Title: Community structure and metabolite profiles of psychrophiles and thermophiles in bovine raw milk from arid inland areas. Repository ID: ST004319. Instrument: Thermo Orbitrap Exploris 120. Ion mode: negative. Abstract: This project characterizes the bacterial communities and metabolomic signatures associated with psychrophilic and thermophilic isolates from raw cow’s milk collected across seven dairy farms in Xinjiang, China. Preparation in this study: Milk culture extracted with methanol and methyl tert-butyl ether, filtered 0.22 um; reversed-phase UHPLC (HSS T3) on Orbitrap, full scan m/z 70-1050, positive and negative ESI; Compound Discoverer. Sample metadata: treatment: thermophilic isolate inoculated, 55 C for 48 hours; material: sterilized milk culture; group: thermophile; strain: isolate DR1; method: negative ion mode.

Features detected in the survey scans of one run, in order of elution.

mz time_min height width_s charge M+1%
538.135 3.63 1.9e4 2 - -
194.895 3.63 1.6e4 15 - -
179.036 3.63 1.5e4 26 - -
547.241 3.63 2.5e4 3 - -
632.116 3.63 2.4e4 3 1 34
239.130 3.64 1.8e5 3 1 19
130.088 3.64 6.3e4 4 - -
195.140 3.64 1.5e4 3 - -
355.975 3.64 3.0e4 2 - -
356.977 3.64 1.5e4 3 - -
357.975 3.65 4.4e4 2 - -
353.975 3.65 1.8e4 2 - -
117.929 3.66 1.1e5 3 - -
295.141 3.66 1.7e4 2 - -
111.020 3.68 4.8e4 2 - -
212.021 3.69 1.5e4 3 - -
431.194 3.69 1.3e5 3 1 24
130.088 3.69 6.3e4 3 - -
421.165 3.69 2.0e4 3 - -
112.987 3.70 5.2e4 1 - -
402.918 3.70 3.6e4 73 - -
503.125 3.70 1.5e4 2 1 31
159.980 3.70 3.9e4 118 - -
433.209 3.71 2.1e5 3 1 25
288.937 3.71 1.4e5 171 - -
423.181 3.71 2.7e4 3 1 23
594.157 3.71 3.0e4 2 - -
421.138 3.72 1.9e4 5 - -
353.104 3.73 2.2e4 2 - -
357.193 3.73 1.8e4 12 - -
243.987 3.74 7.8e4 2 2 21
100.934 3.74 4.5e4 31 - -
117.929 3.74 1.2e5 4 - -
593.154 3.76 1.5e5 3 1 30
164.036 3.76 1.6e4 4 - -
533.132 3.76 4.2e4 3 1 27
727.187 3.76 2.2e4 3 1 40
207.013 3.76 1.5e4 2 - -
111.020 3.77 5.3e4 6 - -
343.214 3.78 2.4e5 4 1 23
122.025 3.78 4.2e4 9 - -
295.141 3.78 1.6e4 3 - -
213.016 3.79 9.3e4 2 1 9
144.916 3.79 2.4e4 85 - -
130.088 3.81 6.4e4 5 - -
121.030 3.81 5.6e4 16 - -
623.164 3.81 1.6e5 3 1 27
100.934 3.81 5.4e4 4 - -
299.188 3.81 2.3e4 4 - -
449.150 3.82 1.8e4 3 - -
417.214 3.82 1.6e4 3 - -
130.984 3.83 4.5e4 109 - -
577.159 3.83 2.2e5 3 1 30
117.929 3.83 1.3e5 5 - -
121.030 3.84 1.3e5 3 1 12
275.965 3.84 7.6e4 2 1 10
100.934 3.84 5.3e4 2 - -
225.114 3.84 3.0e4 3 - -
123.903 3.84 3.6e4 9 - -
386.111 3.84 3.2e4 3 - -
111.020 3.85 5.4e4 4 - -
363.077 3.85 2.9e4 3 - -
263.897 3.85 2.4e4 2 - -
213.026 3.86 2.9e4 34 - -
402.106 3.86 1.8e4 3 - -
117.929 3.87 1.3e5 2 - -
130.088 3.87 6.8e4 8 - -
242.989 3.87 1.8e4 4 - -
353.183 3.87 1.7e4 3 - -
355.111 3.87 1.6e4 7 - -
593.154 3.87 1.1e5 3 1 31
813.213 3.87 1.9e4 2 1 32
319.134 3.87 1.7e4 8 - -
575.143 3.88 5.9e4 4 1 38
183.005 3.88 4.5e4 11 - -
431.194 3.88 3.9e4 3 1 23
725.105 3.88 2.4e4 3 1 52
378.892 3.88 1.7e4 4 - -
117.929 3.88 1.2e5 1 - -
182.010 3.88 1.1e5 16 1 10
166.052 3.89 2.0e4 8 - -
169.088 3.90 1.9e4 7 - -
275.055 3.90 1.6e4 9 - -
450.996 3.91 3.8e4 5 1 31
289.939 3.91 2.8e4 141 - -
341.074 3.91 9.9e4 2 1 17
194.918 3.91 1.9e4 3 - -
402.088 3.92 1.7e4 2 - -
100.934 3.92 6.0e4 4 - -
221.083 3.92 4.0e4 5 1 13
569.267 3.92 3.1e4 3 1 30
497.336 3.92 2.5e4 3 - -
487.307 3.92 2.3e4 3 1 31
211.099 3.92 2.2e4 14 - -
514.327 3.92 1.6e4 3 - -
433.210 3.93 3.7e4 4 - -
377.183 3.93 3.0e4 2 - -
311.199 3.93 3.0e4 3 - -
123.903 3.94 5.6e4 6 - -
237.078 3.94 3.8e4 3 - -
170.986 3.94 1.5e4 7 - -
228.161 3.95 3.0e4 2 - -
259.988 3.95 2.1e4 2 - -
194.047 3.95 1.5e5 3 1 12
329.125 3.95 4.0e4 2 - -
304.014 3.95 1.6e4 2 - -
130.088 3.96 7.1e4 3 - -
341.198 3.96 6.5e4 8 1 22
114.935 3.96 5.3e4 2 - -
431.194 3.96 4.6e4 3 1 20
244.164 3.96 2.7e4 4 - -
117.929 3.97 1.4e5 5 - -
455.151 3.97 4.4e4 3 1 31
653.175 3.97 1.8e4 3 1 28
243.161 3.98 1.8e5 4 - -
309.102 3.98 2.2e4 2 - -
100.934 3.99 6.4e4 4 - -
489.272 3.99 1.6e4 3 - -
143.916 3.99 1.6e5 138 - -
227.112 3.99 2.0e4 2 - -
117.929 4.00 1.5e5 1 - -
357.241 4.00 1.2e5 3 1 19
457.167 4.00 1.8e4 3 - -
102.934 4.00 1.8e4 105 - -
297.112 4.00 1.6e4 3 - -
361.105 4.00 1.6e4 3 - -
340.797 4.00 1.6e4 16 - -
307.141 4.00 1.2e5 3 1 18
431.230 4.00 3.9e4 2 1 27
525.309 4.00 3.1e4 2 1 28
294.063 4.00 2.9e4 2 - -
432.116 4.01 2.4e5 3 1 20
422.087 4.01 3.6e4 2 1 22
273.008 4.01 1.5e4 3 - -
129.056 4.01 1.0e5 88 - -
194.918 4.01 1.9e4 3 - -
449.106 4.01 1.5e4 2 - -
315.183 4.02 4.7e4 3 1 20
130.088 4.03 7.0e4 2 - -
194.895 4.03 2.1e4 12 - -
385.061 4.03 1.5e4 2 - -
160.977 4.04 4.9e4 184 - -
383.031 4.04 3.9e4 2 - -
519.127 4.04 3.0e4 2 1 34
549.106 4.04 1.7e4 2 - -
241.145 4.04 2.2e4 8 - -
205.942 4.05 1.8e4 2 - -
311.188 4.05 2.6e4 5 - -
417.214 4.05 2.0e4 5 - -
207.939 4.05 1.5e4 2 - -
130.088 4.06 7.0e4 7 - -
194.918 4.06 2.1e4 3 - -
307.141 4.07 8.1e4 2 1 16
371.082 4.07 7.6e4 2 1 19
227.130 4.07 5.9e4 6 1 14
255.161 4.08 1.5e4 5 - -
637.180 4.08 3.1e4 2 1 40
197.021 4.08 2.5e4 10 - -
341.074 4.08 2.5e4 3 - -
194.918 4.08 2.1e4 6 - -
607.169 4.09 1.8e4 2 - -
123.903 4.10 7.6e4 10 - -
135.046 4.10 3.5e4 3 - -
411.167 4.10 2.5e4 2 - -
213.150 4.10 2.0e4 3 - -
257.140 4.10 2.6e4 2 - -
173.119 4.11 1.7e4 5 - -
409.025 4.12 9.8e4 2 1 21
401.089 4.12 4.4e4 2 1 29
196.026 4.13 6.0e4 4 - -
447.189 4.14 5.0e4 2 1 30
123.902 4.14 7.6e4 2 - -
271.121 4.14 5.1e4 4 - -
272.960 4.15 4.6e4 75 - -
415.199 4.16 1.2e5 3 1 24
405.170 4.16 1.9e4 3 - -
229.145 4.17 2.2e4 5 - -
204.947 4.18 6.7e4 4 - -
309.053 4.18 3.9e4 3 1 25
117.929 4.19 1.9e5 10 - -
123.902 4.19 7.9e4 15 - -
206.944 4.19 4.4e4 4 - -
194.895 4.19 2.2e4 9 - -
769.201 4.19 2.2e4 2 1 56
194.897 4.19 1.9e4 3 - -
244.986 4.19 1.4e5 6 1 7
180.990 4.19 5.7e4 6 - -
174.057 4.19 2.4e4 3 - -
101.025 4.20 1.1e5 8 - -
100.934 4.20 9.9e4 14 - -
395.193 4.20 2.3e4 2 1 38
427.144 4.21 8.4e4 2 1 25
457.177 4.21 2.9e4 2 - -
251.093 4.21 2.5e4 3 - -
215.129 4.21 1.7e4 8 - -
130.088 4.21 8.2e4 6 - -
491.121 4.21 7.9e4 2 1 22
390.214 4.21 4.0e4 2 - -
363.195 4.21 2.7e4 2 1 25
609.058 4.21 1.8e4 2 - -
236.079 4.22 3.7e4 2 - -
114.935 4.22 7.4e4 2 - -
188.112 4.22 2.1e4 2 - -
342.102 4.22 2.0e4 2 - -
415.199 4.23 1.2e5 3 1 22
417.214 4.23 1.1e5 2 1 20
195.140 4.23 4.9e4 2 1 16
240.995 4.23 1.8e4 3 - -
239.130 4.23 1.5e5 2 1 14
193.100 4.23 3.2e4 2 - -
111.020 4.24 5.9e4 22 - -
101.025 4.24 1.2e5 3 - -
224.057 4.24 2.1e4 3 - -
248.002 4.24 1.5e4 2 - -
687.196 4.25 4.7e4 3 1 43
199.098 4.25 2.4e4 6 - -
325.203 4.26 2.3e5 3 1 18
379.014 4.26 2.2e4 2 - -
209.155 4.26 1.8e4 5 - -
257.177 4.27 5.1e4 3 1 22
256.099 4.27 1.2e5 3 1 22
106.041 4.28 2.2e4 7 - -
236.097 4.28 6.0e4 2 - -
439.155 4.28 1.5e4 2 - -
117.929 4.29 2.0e5 5 - -
339.230 4.29 1.4e5 2 1 19
221.083 4.29 2.8e4 3 - -
713.196 4.29 2.3e4 2 1 27
194.895 4.29 1.7e4 3 - -
111.020 4.29 6.6e4 3 - -
323.188 4.29 2.8e4 7 - -
230.987 4.30 4.5e4 3 - -
294.983 4.30 3.5e4 2 - -
253.145 4.31 3.4e4 4 1 19
134.025 4.31 2.3e4 3 - -
130.088 4.31 8.0e4 2 - -
341.246 4.31 2.3e4 2 - -
117.929 4.32 1.3e5 2 - -
206.944 4.32 2.8e4 3 - -
204.947 4.32 3.7e4 3 - -
187.135 4.33 3.7e4 3 - -
111.020 4.33 6.5e4 2 - -
467.215 4.34 3.6e4 2 1 22
429.160 4.34 2.9e4 3 - -
303.219 4.34 1.8e4 2 - -
291.928 4.35 4.6e4 2 - -
459.085 4.35 3.3e4 3 - -
143.902 4.35 2.3e4 2 - -
130.088 4.36 8.6e4 3 - -
113.025 4.36 3.4e4 167 - -
533.226 4.37 4.1e4 2 1 29
124.041 4.37 4.0e4 89 - -
675.159 4.37 3.2e4 2 1 40
267.125 4.37 1.6e4 3 - -
157.087 4.38 2.6e4 3 - -
175.041 4.38 2.6e4 2 - -
349.024 4.38 2.0e4 3 - -
303.146 4.38 2.0e5 2 1 17
185.083 4.38 1.4e5 2 1 13
130.088 4.38 8.7e4 2 - -
403.071 4.38 6.4e4 2 1 23
241.145 4.38 2.5e4 8 - -
425.128 4.38 2.3e4 2 - -
201.077 4.38 1.8e4 3 - -
294.983 4.39 3.6e4 3 - -
111.009 4.39 1.8e4 3 - -
230.987 4.40 3.1e4 4 - -
194.895 4.40 1.5e4 4 - -
697.201 4.40 2.0e4 2 - -
102.934 4.40 1.6e4 19 - -
130.088 4.41 9.1e4 2 - -
117.929 4.41 1.6e5 4 - -
180.032 4.41 1.9e4 4 - -
227.166 4.41 1.6e4 4 - -
101.025 4.43 1.2e5 15 - -
199.135 4.43 2.3e4 20 - -
484.979 4.43 1.6e4 9 - -
288.045 4.44 6.7e4 26 1 9
289.042 4.44 4.4e4 19 - -
324.022 4.44 4.0e4 14 - -
583.362 4.44 3.2e4 7 1 42
185.119 4.44 2.2e4 3 - -
211.047 4.44 1.6e4 5 - -
733.201 4.45 2.3e4 3 - -
117.929 4.45 1.9e5 2 - -
257.140 4.45 2.0e4 2 - -
144.046 4.46 1.8e5 3 - -
154.948 4.46 2.3e4 24 - -
345.084 4.46 1.9e4 2 - -
344.219 4.46 1.7e4 3 - -
225.150 4.46 3.0e4 2 - -
221.083 4.46 1.7e4 4 - -
343.214 4.47 4.2e4 3 - -
295.156 4.47 1.8e4 3 - -
326.020 4.47 1.6e4 6 - -
373.022 4.47 5.6e4 2 1 24
207.103 4.47 2.3e4 2 - -
213.114 4.47 1.9e4 4 - -
201.150 4.47 1.6e4 3 - -
323.022 4.48 2.0e5 24 - -
387.971 4.48 4.9e4 14 - -
252.074 4.48 3.9e4 2 - -
355.021 4.48 3.0e4 22 - -
417.003 4.48 1.7e4 19 - -
404.981 4.48 4.9e4 14 1 34
223.029 4.48 2.8e4 4 - -
100.934 4.49 1.5e5 14 - -
350.041 4.49 8.6e4 26 1 22
325.019 4.49 8.5e4 14 - -
388.968 4.49 3.2e4 13 - -
257.177 4.49 2.1e4 13 - -
244.965 4.49 1.7e4 12 - -
335.047 4.49 5.3e4 24 - -
116.934 4.49 1.7e4 4 - -
386.971 4.50 1.6e5 22 - -
219.985 4.50 2.1e4 3 - -
130.088 4.50 9.5e4 5 - -
238.073 4.50 1.6e4 4 - -
100.934 4.51 1.6e5 2 - -
236.980 4.51 4.8e4 7 - -
273.045 4.51 3.0e4 2 - -
461.099 4.51 2.9e4 16 1 27
344.980 4.52 4.0e4 3 - -
280.984 4.52 3.0e4 2 - -
539.150 4.52 1.7e4 2 - -
439.283 4.52 2.1e4 3 - -
213.056 4.53 6.0e4 6 - -
523.098 4.53 5.1e4 3 1 19
206.062 4.53 2.1e4 3 - -
117.929 4.53 2.2e5 5 - -
101.025 4.54 1.1e5 2 - -
123.903 4.54 7.6e4 9 - -
100.934 4.54 1.6e5 2 - -
328.222 4.54 4.3e4 5 - -
309.172 4.54 2.6e4 2 - -
427.144 4.55 2.1e4 4 - -
271.192 4.55 6.4e4 3 1 15
182.989 4.55 2.7e4 12 - -
285.135 4.55 2.6e4 3 - -
344.932 4.56 1.9e4 2 - -
342.935 4.56 1.8e4 2 - -
541.116 4.56 3.1e4 2 - -
619.263 4.57 6.7e4 2 1 31
123.902 4.57 6.5e4 1 - -
168.031 4.57 4.9e4 2 - -
551.143 4.57 2.7e4 2 1 35
211.062 4.57 1.6e4 4 - -
101.025 4.57 1.0e5 2 - -
100.934 4.58 1.8e5 2 - -
423.040 4.58 1.8e4 2 - -
179.036 4.59 7.4e4 2 - -
329.235 4.59 2.2e5 3 1 18
151.041 4.59 4.8e4 3 - -
241.145 4.59 2.3e4 6 - -
354.958 4.59 1.8e4 13 - -
263.058 4.60 4.7e4 2 - -
145.051 4.60 3.4e4 35 - -
117.929 4.61 2.5e5 4 - -
327.063 4.61 3.1e4 2 - -
350.861 4.61 2.4e4 39 - -
348.240 4.61 2.3e4 3 - -
246.906 4.61 1.9e4 3 - -
223.135 4.62 2.4e4 3 - -
244.909 4.62 1.8e4 2 - -
309.172 4.62 8.3e4 2 1 21
335.053 4.62 6.0e4 2 - -
307.192 4.63 6.4e4 2 1 30
403.105 4.64 4.9e4 2 1 32
223.029 4.64 4.2e4 3 - -
387.979 4.64 3.0e4 11 - -
593.133 4.64 1.7e4 2 - -
213.150 4.65 1.0e5 2 1 16
196.985 4.65 6.6e4 3 - -
323.187 4.65 1.7e4 5 - -
101.025 4.65 1.0e5 4 - -
116.923 4.65 1.8e4 13 - -
248.081 4.65 1.7e4 5 - -
421.188 4.65 1.6e4 2 - -
261.117 4.65 2.4e4 2 - -
209.119 4.65 1.9e4 3 - -
116.932 4.66 4.3e4 2 - -
194.918 4.66 2.8e4 2 - -
276.920 4.66 1.5e4 5 - -
507.131 4.66 6.5e4 2 1 28
194.047 4.66 2.6e4 2 - -
587.111 4.67 6.4e4 2 - -
331.000 4.67 3.7e4 94 - -
439.217 4.68 6.9e4 2 1 22
150.002 4.69 5.2e4 2 - -
274.882 4.69 4.1e4 60 - -
320.043 4.69 1.7e4 2 - -
285.127 4.69 1.6e4 2 - -
325.203 4.69 5.0e4 4 1 28
227.130 4.69 2.9e4 4 - -
394.977 4.70 3.5e4 3 - -
283.192 4.70 3.1e4 4 - -
324.931 4.70 1.5e4 2 - -
309.172 4.70 1.5e5 2 1 18
101.025 4.70 1.1e5 6 - -
353.234 4.70 3.1e4 6 - -
